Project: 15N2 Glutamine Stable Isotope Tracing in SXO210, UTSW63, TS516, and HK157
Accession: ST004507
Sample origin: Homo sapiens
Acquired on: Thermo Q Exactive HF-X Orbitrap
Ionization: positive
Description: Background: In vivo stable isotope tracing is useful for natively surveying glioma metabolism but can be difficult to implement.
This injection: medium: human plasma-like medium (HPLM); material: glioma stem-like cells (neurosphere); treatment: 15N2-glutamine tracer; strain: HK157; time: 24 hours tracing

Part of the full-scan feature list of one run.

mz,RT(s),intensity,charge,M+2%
150.058,371,8.9e5,1,-
140.001,376,6.5e5,-,-
144.927,378,3.3e6,-,-
104.992,378,1.7e6,-,-
118.122,379,1.5e7,1,-
83.060,379,1.1e6,-,-
78.955,379,5.2e5,-,-
171.148,379,4.9e5,-,-
128.953,381,2.2e6,-,-
140.001,381,6.4e5,1,-
160.901,382,1.9e6,-,-
353.115,382,5.1e5,1,-
100.112,382,4.5e5,-,-
181.028,383,2.3e6,-,-
116.070,384,2.5e6,-,-
88.075,384,5.1e5,-,-
74.096,385,5.1e5,-,-
117.074,388,2.0e6,-,-
116.070,390,1.3e8,1,-
118.086,390,7.8e6,1,-
83.060,390,1.4e6,-,-
160.034,391,2.4e6,1,-
70.065,391,8.5e5,1,-
269.017,391,7.9e5,1,6
176.008,391,6.0e5,-,-
154.026,391,5.4e5,-,-
322.053,391,5.3e5,-,-
116.070,392,1.5e8,1,-
118.086,392,8.4e6,1,-
117.074,392,8.2e6,1,-
198.087,392,1.3e6,1,-
72.081,392,9.6e5,1,-
72.081,392,4.4e5,1,-
116.047,395,5.8e5,1,-
116.094,395,5.3e5,-,-
239.105,401,4.1e7,1,3
277.061,401,1.2e7,1,4
261.087,401,1.1e7,1,2
297.158,401,4.0e6,1,2
250.050,401,3.2e6,-,-
299.043,401,3.2e6,1,4
283.069,401,2.7e6,1,4
157.133,401,1.6e6,1,-
162.112,401,8.8e5,-,-
499.184,401,7.7e5,1,6
315.016,401,6.8e5,1,11
521.167,401,4.0e5,1,-
477.202,401,3.9e5,1,-
118.122,404,1.7e6,-,-
140.001,404,6.8e5,-,-
83.060,406,1.2e6,-,-
88.112,406,8.4e5,-,-
181.028,407,2.6e6,1,-
165.050,407,2.5e6,1,8
170.128,407,2.0e6,1,-
104.992,407,1.5e6,-,-
140.001,407,7.7e5,-,-
162.114,407,6.3e5,-,-
144.927,408,2.7e6,-,-
128.953,408,1.9e6,1,-
162.112,410,7.3e7,1,-
183.061,410,4.7e5,1,17
160.901,411,1.9e6,-,-
146.117,413,5.7e5,1,-
182.081,414,3.2e6,1,-
139.050,414,6.3e5,-,-
136.075,415,5.5e5,-,-
118.086,418,1.8e6,-,-
74.096,418,4.6e5,-,-
88.075,424,4.6e5,-,-
104.070,426,1.6e6,1,-
100.112,428,1.8e6,-,-
89.071,430,8.7e5,1,-
100.112,431,1.2e7,1,-
258.026,432,8.8e5,1,7
280.007,432,3.8e5,-,-
198.088,433,1.1e8,1,-
257.137,433,6.3e6,1,-
220.070,433,4.9e6,1,-
236.044,433,2.4e6,1,7
256.141,433,2.1e6,1,15
242.052,433,9.7e5,1,-
395.169,433,5.7e5,1,-
417.150,433,4.0e5,1,-
100.112,434,1.4e7,1,-
83.060,434,1.1e6,-,-
205.067,434,3.8e5,-,-
74.096,438,7.6e5,1,-
118.086,439,2.3e6,-,-
132.076,440,1.2e6,-,-
96.922,440,5.9e5,-,-
80.948,440,4.5e5,-,-
112.895,441,5.6e5,-,-
132.066,444,2.6e6,-,-
132.076,446,1.2e8,-,-
74.096,446,7.5e5,-,-
86.060,446,5.5e5,-,-
296.064,448,7.7e5,-,-
132.076,449,4.1e8,1,-
258.109,449,6.5e6,1,-
170.032,449,4.3e6,1,6
280.091,449,1.7e6,-,-
192.014,449,1.2e6,-,-
191.124,451,6.8e6,1,-
154.058,451,5.1e6,-,-
176.040,451,1.1e6,-,-
285.127,451,4.9e5,-,-
329.091,451,4.8e5,-,-
132.076,452,5.1e8,1,-
122.081,452,1.4e7,-,-
90.055,452,1.1e7,-,-
133.073,452,3.0e6,1,-
136.048,452,2.4e6,-,-
263.145,452,2.3e6,-,-
114.066,452,1.8e6,-,-
190.129,452,6.6e5,-,-
307.109,452,5.3e5,-,-
345.065,452,4.1e5,-,-
132.076,453,4.5e8,1,-
133.080,453,1.8e7,1,-
171.148,453,5.4e5,-,-
247.056,453,4.2e5,-,-
120.065,454,9.5e6,1,-
224.839,454,5.3e5,-,-
90.055,455,2.2e7,1,-
156.076,456,1.2e7,-,-
110.071,456,2.6e6,-,-
74.060,456,7.8e5,-,-
164.029,456,5.3e5,-,-
90.055,457,3.0e7,1,-
102.055,457,1.4e6,-,-
132.076,459,4.7e7,-,-
178.058,459,3.8e5,-,-
122.081,461,7.4e7,1,-
156.076,461,2.4e7,1,-
110.071,461,5.4e6,1,-
155.080,461,2.6e6,-,-
104.070,461,2.5e6,-,-
123.084,461,2.1e6,1,-
119.104,461,1.9e6,-,-
112.895,461,1.6e6,-,-
126.021,461,1.5e6,-,-
96.921,461,1.3e6,-,-
80.948,461,1.1e6,-,-
102.055,461,7.9e5,-,-
203.052,461,7.7e5,-,-
157.077,461,6.0e5,1,-
219.026,461,3.7e5,-,-
122.081,462,5.4e7,1,-
110.027,462,1.0e7,1,3
198.096,462,5.1e5,-,-
333.085,463,5.2e5,-,-
711.066,463,4.2e5,-,-
302.069,463,4.0e5,-,-
147.076,464,1.7e7,-,-
110.027,464,1.3e7,1,2
148.003,464,2.1e6,-,-
274.091,464,7.2e5,1,-
310.112,464,5.4e5,1,-
713.063,464,4.8e5,-,-
715.060,464,4.1e5,-,-
212.094,465,9.1e6,1,4
84.044,465,8.7e6,-,-
292.101,465,4.0e5,-,-
126.022,467,6.0e7,1,3
84.044,467,2.5e7,1,-
148.003,467,5.7e6,-,-
185.959,467,2.3e6,-,-
163.977,467,2.0e6,-,-
201.933,467,1.1e6,-,-
251.036,467,8.5e5,-,-
231.061,467,7.2e5,-,-
316.981,467,6.7e5,-,-
420.013,467,5.3e5,-,-
147.076,468,2.1e8,1,-
130.050,468,1.2e8,1,-
84.044,468,3.9e7,1,-
169.985,468,2.7e6,-,-
101.071,468,1.7e6,-,-
271.142,468,1.2e6,-,-
332.955,468,1.1e6,-,-
348.929,468,8.8e5,-,-
171.075,468,8.5e5,-,-
479.950,468,6.2e5,-,-
398.031,468,5.3e5,-,-
224.840,468,4.5e5,-,-
457.969,468,3.9e5,-,-
463.976,468,3.8e5,-,-
224.838,469,3.8e5,-,-
130.050,470,8.2e7,1,-
84.044,470,2.5e7,1,-
185.032,470,8.8e6,1,5
147.073,470,1.2e6,-,-
354.009,470,7.2e5,-,-
148.073,470,6.3e5,-,-
147.066,470,4.7e5,-,-
338.035,470,4.6e5,-,-
316.053,470,4.2e5,-,-
169.058,471,2.0e7,1,-
664.113,471,2.8e6,1,6
206.124,471,2.0e6,-,-
151.047,471,7.9e5,-,-
147.081,471,5.9e5,-,-
686.094,471,5.2e5,1,-
80.049,471,3.8e5,-,-
702.069,471,3.8e5,-,-
130.050,472,8.3e7,1,-
375.064,472,1.1e6,1,-
359.090,472,1.0e6,1,-
147.068,472,4.3e5,-,-
527.140,472,4.1e5,-,-
543.114,472,3.9e5,-,-
191.040,473,5.4e6,1,-
207.013,473,4.0e6,-,-
104.107,473,2.6e6,-,-
147.044,473,8.1e5,-,-
222.987,473,7.3e5,-,-
147.073,475,6.2e5,-,-
76.039,478,9.2e5,-,-
104.107,479,6.3e6,-,-
192.998,479,1.2e6,1,5
133.061,480,8.9e6,1,-
76.039,480,4.9e6,-,-
155.042,480,2.0e6,1,-
177.024,480,1.8e6,1,-
87.055,480,4.4e5,-,-
104.107,483,7.1e6,-,-
76.039,486,7.6e6,1,-
271.142,486,1.0e6,1,-
184.077,486,7.9e5,-,-
184.119,486,7.4e5,-,-
184.086,486,3.8e5,-,-
367.138,487,1.1e7,1,-
206.055,487,5.7e6,1,-
106.050,487,5.3e6,1,-
222.028,487,4.7e6,1,4
243.121,487,9.3e5,-,-
132.076,487,8.0e5,-,-
389.120,487,7.7e5,-,-
98.984,487,3.8e5,-,-
184.073,489,1.4e8,1,-
262.050,489,4.9e6,1,3
216.062,489,1.1e6,-,-
86.096,489,8.6e5,-,-
124.999,489,7.1e5,-,-
427.105,489,4.8e5,-,-
513.137,490,1.3e6,1,-
535.118,490,5.6e5,1,-
308.090,491,5.2e7,1,3
330.072,491,1.6e7,1,2
346.046,491,1.2e7,1,6
83.060,491,1.3e6,-,-
179.048,491,5.5e5,-,-
88.039,491,5.2e5,-,-
184.066,491,4.4e5,-,-
104.107,492,1.7e7,1,-
84.044,492,7.5e6,-,-
122.081,492,7.2e6,-,-
352.053,492,1.1e6,1,-
368.027,492,7.9e5,-,-
390.009,492,5.1e5,-,-
148.026,493,4.0e5,-,-
130.050,494,2.2e7,1,1
159.076,494,1.1e7,1,-
102.055,494,4.9e6,1,-
148.056,494,4.1e5,-,-
84.044,495,3.0e7,1,-
176.103,495,2.0e7,1,-
214.058,495,7.3e6,1,4
198.084,495,5.2e6,1,-
113.070,495,9.8e5,-,-
374.035,495,5.7e5,1,-
148.060,497,1.9e8,1,-
130.050,497,3.7e7,1,-
84.044,497,3.6e7,1,-
102.055,497,9.4e6,1,-
212.094,497,5.4e6,1,-
250.050,497,2.0e6,1,8
186.016,497,1.1e6,-,-
365.104,497,9.1e5,1,-
80.049,497,4.3e5,-,-
377.031,497,4.0e5,-,-
85.028,497,4.0e5,-,-
148.060,498,1.7e8,1,-
84.044,498,3.4e7,1,-
130.050,498,3.2e7,1,-
192.024,498,2.8e6,1,-
207.997,498,1.4e6,-,-
170.042,498,1.3e6,-,-
381.078,498,5.5e5,1,18
361.058,498,5.4e5,-,-
231.061,498,4.8e5,-,-
214.005,498,4.1e5,-,-
383.040,498,4.0e5,-,-
269.017,499,7.2e5,1,-
374.095,499,5.1e5,-,-
358.121,499,4.1e5,-,-
104.107,501,1.6e7,-,-
134.044,501,3.7e6,-,-
162.075,502,9.9e5,-,-
104.107,503,1.7e7,-,-
134.045,505,1.5e7,1,-
178.008,505,1.7e6,1,-
88.039,505,1.2e6,1,-
193.982,505,9.1e5,1,4
74.023,505,3.8e5,-,-
315.079,509,1.3e6,-,-
368.999,509,4.0e5,-,-
331.044,510,4.6e6,1,1
353.025,510,1.4e6,1,-
144.927,512,4.1e5,-,-
118.086,516,2.3e6,-,-
212.052,516,6.0e5,1,-
190.070,516,5.0e5,-,-
164.008,517,2.7e6,1,-
185.990,517,1.0e6,-,-
201.964,517,8.4e5,-,-
142.026,519,1.1e7,1,-
83.060,519,1.0e6,-,-
179.982,519,4.4e5,-,-
283.044,519,3.8e5,-,-
106.086,521,1.2e6,-,-
250.092,522,5.6e5,-,-
399.143,523,4.0e6,-,-
203.052,526,2.5e6,1,-
250.050,527,2.8e6,1,-
118.086,527,2.2e6,-,-
234.076,527,1.5e6,1,-
339.037,527,1.0e6,1,-
104.070,527,6.7e5,-,-
400.146,527,4.2e5,-,-
317.055,528,7.7e6,1,1
198.037,529,4.9e6,1,-
214.010,529,1.5e6,1,5
122.081,530,1.1e7,1,-
88.075,530,9.7e5,-,-
220.018,530,5.5e5,-,-
263.123,531,1.0e7,1,-
106.086,531,7.2e6,1,-
176.055,531,4.0e5,-,-
261.030,533,4.0e6,1,4
245.056,533,3.1e6,1,3
116.070,533,4.1e5,-,-
231.987,533,4.1e5,-,-
212.043,534,3.7e7,1,-
223.074,534,2.2e7,1,2
106.086,534,7.8e6,1,-
212.094,534,7.4e6,1,2
88.021,534,2.5e6,1,3
132.076,534,2.4e6,1,1
234.024,534,1.7e6,1,-
216.014,534,1.5e6,1,-
249.998,534,1.3e6,1,6
114.066,534,1.2e6,-,-
423.077,534,9.7e5,-,-
134.026,534,9.0e5,1,4
445.059,534,6.5e5,-,-
293.096,534,4.6e5,1,-
253.969,534,4.1e5,-,-
136.048,534,3.8e5,-,-
237.995,534,3.8e5,-,-
315.079,535,8.7e6,1,1
331.053,535,7.5e5,1,8
104.107,535,6.5e5,-,-
324.058,535,5.8e5,1,-
112.050,536,8.5e5,-,-
83.060,537,9.4e5,-,-
171.148,537,4.8e5,1,-
122.081,538,9.4e6,-,-
355.010,538,1.5e6,1,42
359.006,538,3.8e5,1,-
204.086,539,4.6e5,1,-
350.014,542,2.2e6,1,1
371.996,543,4.6e5,1,-
88.075,545,5.7e5,-,-
83.060,546,1.0e6,-,-
89.071,549,1.7e6,-,-
291.129,550,4.8e5,1,-
122.081,551,8.4e6,-,-
283.018,551,3.1e6,1,1
305.000,551,1.3e6,1,-
320.974,551,9.8e5,1,5
278.062,551,4.2e5,1,-
315.079,552,4.9e6,1,1
98.984,552,3.2e6,-,-
261.036,552,5.7e5,1,-
298.992,552,5.4e5,1,10
118.086,555,2.3e6,-,-
89.071,555,1.9e6,-,-
122.081,557,8.2e6,-,-
352.116,557,4.5e5,1,5
122.081,562,7.3e6,-,-
253.043,564,4.3e5,1,-
75.055,565,6.8e5,-,-
231.062,566,3.0e6,1,-
269.017,568,7.1e5,1,5
83.060,570,1.0e6,-,-
405.008,576,1.1e6,1,3
83.060,576,8.7e5,-,-
89.071,577,1.7e6,-,-
